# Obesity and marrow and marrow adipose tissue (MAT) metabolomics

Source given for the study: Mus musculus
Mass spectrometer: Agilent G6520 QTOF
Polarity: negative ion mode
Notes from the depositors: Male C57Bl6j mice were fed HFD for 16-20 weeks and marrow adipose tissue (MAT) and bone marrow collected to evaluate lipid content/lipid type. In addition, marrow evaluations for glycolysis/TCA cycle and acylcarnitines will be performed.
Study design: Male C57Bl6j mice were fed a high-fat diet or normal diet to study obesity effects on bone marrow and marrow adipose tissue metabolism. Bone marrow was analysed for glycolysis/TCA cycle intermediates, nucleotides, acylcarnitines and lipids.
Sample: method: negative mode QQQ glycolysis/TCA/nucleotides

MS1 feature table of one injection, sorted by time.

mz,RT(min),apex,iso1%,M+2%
317.094,0.12,7.9e2,-,-
257.927,0.17,1.3e3,-,-
326.026,0.17,7.9e2,-,-
335.904,0.19,1.1e3,-,-
503.271,0.22,9.3e2,-,-
285.106,0.24,1.2e3,-,-
257.928,0.29,1.2e3,-,-
389.023,0.29,8.4e2,-,-
309.105,0.34,8.7e2,-,-
331.102,0.37,9.4e2,-,-
356.997,0.45,1.5e3,-,-
270.903,0.47,1.2e3,-,-
501.269,0.49,9.4e2,-,-
326.023,0.50,1.0e3,-,-
263.057,0.52,1.3e3,-,-
331.098,0.52,8.8e2,-,-
293.891,0.54,8.3e2,-,-
388.134,0.57,9.3e2,-,-
212.931,0.59,1.1e3,-,-
341.035,0.59,1.0e3,-,-
350.863,0.59,8.1e2,-,-
209.067,0.62,1.4e3,-,-
250.980,0.62,1.0e3,-,-
380.981,0.64,1.2e3,-,-
233.062,0.64,8.5e2,-,-
503.274,0.64,8.2e2,-,-
624.325,0.65,9.7e2,-,-
311.910,0.67,1.3e3,-,-
250.042,0.67,1.2e3,-,-
198.958,0.70,9.3e2,-,-
347.092,0.70,9.0e2,-,-
293.180,0.70,8.1e2,-,-
331.095,0.72,7.8e2,-,-
136.935,0.75,8.2e2,-,-
529.287,0.77,8.2e2,-,-
111.002,0.79,8.6e2,-,-
276.935,0.79,7.9e2,-,-
488.276,0.79,7.7e2,-,-
270.901,0.80,9.8e2,-,-
289.911,0.85,1.6e3,-,-
250.979,0.85,9.8e2,-,-
331.101,0.85,8.4e2,-,-
314.908,0.87,1.7e3,-,-
515.284,0.87,7.7e2,-,-
270.906,0.89,9.1e2,-,-
347.089,0.90,1.1e3,-,-
265.150,0.90,1.0e3,-,-
503.277,0.92,8.3e2,-,-
486.255,0.97,8.4e2,-,-
313.908,0.97,7.7e2,-,-
311.171,0.99,1.5e3,-,-
365.031,0.99,9.5e2,-,-
501.262,0.99,9.0e2,-,-
489.279,1.02,1.1e3,-,-
347.090,1.02,9.5e2,-,-
250.981,1.04,1.1e3,-,-
250.042,1.04,9.5e2,-,-
503.275,1.05,1.0e3,-,-
380.978,1.08,1.2e3,-,-
270.898,1.12,7.7e2,-,-
275.108,1.13,8.9e2,-,-
253.022,1.15,9.1e2,-,-
472.249,1.15,8.3e2,51,-
291.101,1.22,7.9e2,-,-
212.930,1.23,1.1e3,-,-
259.925,1.23,9.3e2,-,-
230.986,1.25,1.3e3,-,-
263.062,1.25,1.1e3,-,-
212.933,1.25,9.6e2,-,-
326.023,1.25,8.3e2,-,-
253.018,1.30,9.2e2,-,-
119.021,1.32,1.3e3,-,-
285.105,1.33,1.2e3,-,-
335.906,1.38,8.9e2,-,-
263.061,1.38,8.8e2,-,-
330.976,1.42,9.0e2,-,-
270.901,1.43,1.1e3,-,-
253.220,1.43,8.1e2,-,-
171.140,1.45,9.9e2,-,-
208.073,1.50,1.6e3,-,-
641.296,1.52,2.1e3,36,107
731.338,1.52,2.0e3,50,75
417.324,1.52,1.4e3,-,-
285.103,1.52,1.3e3,-,-
757.359,1.52,1.1e3,-,-
393.279,1.52,1.1e3,-,-
791.363,1.52,9.4e2,-,-
861.416,1.52,8.9e2,-,-
719.345,1.52,8.2e2,-,-
615.277,1.53,2.0e3,-,-
715.333,1.53,2.0e3,-,-
675.312,1.53,1.8e3,-,-
581.273,1.53,1.4e3,-,-
727.346,1.53,1.3e3,-,-
587.275,1.53,1.3e3,-,-
717.332,1.53,1.3e3,-,-
747.339,1.53,1.2e3,-,-
773.362,1.53,1.2e3,-,-
669.314,1.53,1.1e3,-,-
280.986,1.53,1.1e3,-,-
660.309,1.53,8.6e2,-,-
569.255,1.55,2.0e3,-,-
573.241,1.55,1.9e3,-,-
631.281,1.55,1.9e3,39,-
671.313,1.55,1.8e3,43,-
511.230,1.55,1.8e3,-,-
493.235,1.55,1.7e3,-,-
687.316,1.55,1.6e3,-,-
765.350,1.55,1.4e3,-,-
595.284,1.55,1.4e3,-,-
741.350,1.55,1.3e3,-,-
565.282,1.55,1.3e3,-,-
330.981,1.55,1.0e3,-,-
743.347,1.55,1.0e3,-,-
693.319,1.55,9.9e2,-,-
241.220,1.55,8.1e2,-,-
817.391,1.55,8.0e2,-,-
683.327,1.57,1.4e3,-,-
509.234,1.57,1.4e3,-,-
441.172,1.57,1.2e3,-,-
649.307,1.57,1.1e3,-,-
674.327,1.57,8.7e2,-,-
629.291,1.58,1.2e3,45,-
425.169,1.58,1.2e3,-,-
603.279,1.58,1.1e3,-,-
401.208,1.58,8.3e2,-,-
547.274,1.60,1.1e3,-,-
177.042,1.60,1.1e3,-,-
135.896,1.60,9.8e2,-,-
783.389,1.60,8.6e2,-,-
372.139,1.62,1.8e3,-,-
318.070,1.62,1.2e3,-,-
391.125,1.62,1.1e3,-,-
306.064,1.62,8.7e2,-,-
356.997,1.63,1.3e3,-,-
537.255,1.63,1.2e3,-,-
403.001,1.63,1.1e3,-,-
358.160,1.63,1.0e3,-,-
380.978,1.63,1.0e3,-,-
366.892,1.63,1.0e3,-,-
209.069,1.63,9.0e2,-,-
440.873,1.63,8.0e2,-,-
431.185,1.65,2.1e3,-,-
474.238,1.65,2.0e3,-,-
390.133,1.65,2.0e3,-,-
360.144,1.65,1.6e3,-,-
528.275,1.65,1.6e3,-,-
459.207,1.65,1.6e3,-,-
290.073,1.65,1.4e3,-,-
532.302,1.65,1.4e3,-,-
263.057,1.65,1.4e3,-,-
374.148,1.65,1.2e3,-,-
297.032,1.65,1.2e3,-,-
311.910,1.65,1.2e3,-,-
291.101,1.65,1.1e3,-,-
333.116,1.65,1.1e3,-,-
359.110,1.65,1.1e3,-,-
319.093,1.65,1.1e3,-,-
721.362,1.65,8.1e2,-,-
545.283,1.67,2.1e3,-,-
326.026,1.67,1.9e3,-,-
516.270,1.67,1.9e3,-,-
490.277,1.67,1.9e3,-,-
689.349,1.67,1.8e3,-,-
460.232,1.67,1.7e3,-,-
164.837,1.67,1.6e3,-,-
605.334,1.67,1.5e3,-,-
250.984,1.67,1.5e3,-,-
423.099,1.67,1.4e3,-,-
119.019,1.67,1.4e3,-,-
705.355,1.67,1.3e3,-,-
211.935,1.67,1.2e3,-,-
343.108,1.67,1.1e3,-,-
314.907,1.67,1.1e3,-,-
289.911,1.67,9.9e2,-,-
754.369,1.67,8.7e2,-,-
132.870,1.68,2.0e3,-,-
491.267,1.68,1.7e3,-,-
415.182,1.68,1.7e3,-,-
458.225,1.68,1.6e3,-,-
607.328,1.68,1.3e3,-,-
257.929,1.68,1.2e3,-,-
198.956,1.68,1.1e3,-,-
476.239,1.68,1.0e3,-,-
574.300,1.68,8.2e2,-,-
460.240,1.70,1.6e3,-,-
195.035,1.70,1.3e3,-,-
666.324,1.70,1.0e3,-,-
783.383,1.72,1.9e3,-,-
737.370,1.72,1.8e3,44,-
799.388,1.72,1.7e3,-,-
698.346,1.72,1.7e3,-,-
889.432,1.72,1.4e3,-,-
875.413,1.72,1.4e3,-,-
612.294,1.72,1.4e3,-,-
841.405,1.72,1.3e3,-,-
901.441,1.72,1.3e3,-,-
825.404,1.72,1.3e3,-,-
682.345,1.72,1.3e3,-,-
871.427,1.72,1.3e3,-,-
